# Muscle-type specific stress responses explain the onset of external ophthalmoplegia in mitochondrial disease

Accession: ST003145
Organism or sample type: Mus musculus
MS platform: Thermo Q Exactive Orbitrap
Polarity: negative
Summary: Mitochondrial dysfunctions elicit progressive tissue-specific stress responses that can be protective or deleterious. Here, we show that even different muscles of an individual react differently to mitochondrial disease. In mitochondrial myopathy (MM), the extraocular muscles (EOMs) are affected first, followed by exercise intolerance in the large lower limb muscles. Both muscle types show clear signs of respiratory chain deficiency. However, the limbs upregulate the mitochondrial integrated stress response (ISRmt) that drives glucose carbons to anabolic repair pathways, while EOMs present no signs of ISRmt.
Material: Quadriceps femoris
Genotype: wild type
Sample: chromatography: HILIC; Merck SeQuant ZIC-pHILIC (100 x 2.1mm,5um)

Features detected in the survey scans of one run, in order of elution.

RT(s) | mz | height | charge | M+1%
618 | 263.009 | 1.1e6 | - | -
618 | 169.002 | 5.0e5 | - | -
618 | 238.984 | 4.4e5 | - | -
618 | 145.051 | 4.0e5 | - | -
619 | 95.986 | 2.4e6 | - | -
619 | 131.001 | 1.3e6 | - | -
619 | 324.094 | 7.5e5 | - | -
619 | 188.056 | 7.4e5 | - | -
620 | 139.976 | 4.4e6 | - | -
620 | 116.960 | 4.2e6 | - | -
620 | 198.905 | 1.3e6 | - | -
620 | 255.110 | 9.7e5 | - | -
620 | 195.051 | 7.6e5 | - | -
620 | 236.861 | 5.2e5 | - | -
621 | 160.949 | 2.5e6 | - | -
621 | 161.046 | 1.7e6 | - | -
623 | 118.958 | 3.8e5 | - | -
623 | 89.048 | 1.7e5 | - | -
624 | 116.960 | 4.3e6 | - | -
624 | 72.970 | 6.6e5 | - | -
625 | 59.014 | 2.6e6 | - | -
625 | 78.959 | 1.2e6 | - | -
625 | 141.974 | 4.4e5 | - | -
625 | 103.041 | 3.0e5 | - | -
626 | 184.002 | 6.5e6 | 1 | 6
626 | 110.986 | 3.8e6 | - | -
626 | 128.035 | 3.3e6 | - | -
626 | 244.059 | 8.6e5 | - | -
626 | 166.054 | 5.6e5 | - | -
626 | 146.093 | 4.2e5 | - | -
626 | 227.202 | 4.0e5 | - | -
627 | 331.055 | 9.3e5 | - | -
627 | 350.114 | 5.1e5 | - | -
627 | 61.018 | 4.9e5 | - | -
627 | 341.109 | 3.5e5 | - | -
627 | 143.108 | 2.2e5 | - | -
628 | 263.055 | 2.2e6 | 1 | 12
628 | 372.153 | 9.6e5 | - | -
628 | 410.109 | 8.6e5 | - | -
628 | 489.162 | 5.4e5 | - | -
630 | 102.057 | 8.5e5 | - | -
630 | 147.043 | 3.0e5 | - | -
631 | 214.049 | 3.9e6 | - | -
631 | 451.206 | 2.9e6 | 1 | 17
631 | 226.097 | 1.1e6 | - | -
631 | 181.110 | 6.3e5 | - | -
631 | 325.056 | 3.7e5 | - | -
633 | 89.003 | 2.8e5 | - | -
638 | 560.081 | 4.1e5 | - | -
638 | 211.997 | 2.5e5 | - | -
639 | 104.036 | 5.0e6 | - | -
639 | 130.051 | 1.3e6 | - | -
639 | 91.022 | 4.5e5 | - | -
639 | 160.062 | 3.7e5 | - | -
639 | 114.056 | 3.4e5 | - | -
640 | 101.061 | 4.1e5 | - | -
640 | 75.009 | 4.1e5 | - | -
642 | 169.986 | 6.2e5 | - | -
642 | 516.156 | 4.5e5 | - | -
642 | 103.041 | 3.6e5 | - | -
644 | 117.020 | 1.0e6 | - | -
644 | 131.035 | 6.6e5 | - | -
645 | 74.025 | 5.2e6 | - | -
645 | 73.030 | 5.6e5 | - | -
645 | 474.146 | 5.3e5 | - | -
645 | 115.004 | 3.1e5 | - | -
646 | 80.975 | 4.6e6 | - | -
646 | 487.100 | 1.7e6 | - | -
647 | 191.020 | 1.6e6 | - | -
647 | 304.044 | 1.2e6 | - | -
647 | 94.981 | 9.0e5 | - | -
647 | 209.030 | 8.7e5 | - | -
647 | 216.099 | 5.2e5 | - | -
648 | 61.006 | 6.4e6 | - | -
648 | 252.988 | 1.4e6 | - | -
648 | 224.024 | 1.4e6 | - | -
648 | 363.034 | 6.6e5 | - | -
648 | 513.122 | 6.1e5 | - | -
648 | 208.962 | 5.4e5 | - | -
648 | 346.102 | 4.9e5 | - | -
648 | 162.957 | 4.2e5 | - | -
649 | 174.088 | 7.9e6 | 1 | 7
649 | 343.020 | 3.1e6 | - | -
649 | 78.959 | 1.5e6 | - | -
649 | 381.044 | 4.7e5 | - | -
649 | 247.049 | 2.8e5 | - | -
651 | 131.083 | 3.6e6 | - | -
651 | 401.026 | 1.4e6 | - | -
652 | 300.049 | 6.2e5 | - | -
652 | 211.002 | 4.3e5 | - | -
652 | 423.091 | 4.2e5 | - | -
653 | 89.002 | 3.3e5 | - | -
654 | 129.056 | 4.2e5 | - | -
654 | 229.006 | 3.6e5 | - | -
655 | 323.029 | 5.3e6 | 1 | 11
655 | 166.029 | 1.9e6 | - | -
655 | 298.070 | 8.8e5 | - | -
655 | 114.056 | 3.3e5 | - | -
656 | 606.075 | 8.1e5 | - | -
656 | 281.088 | 5.0e5 | - | -
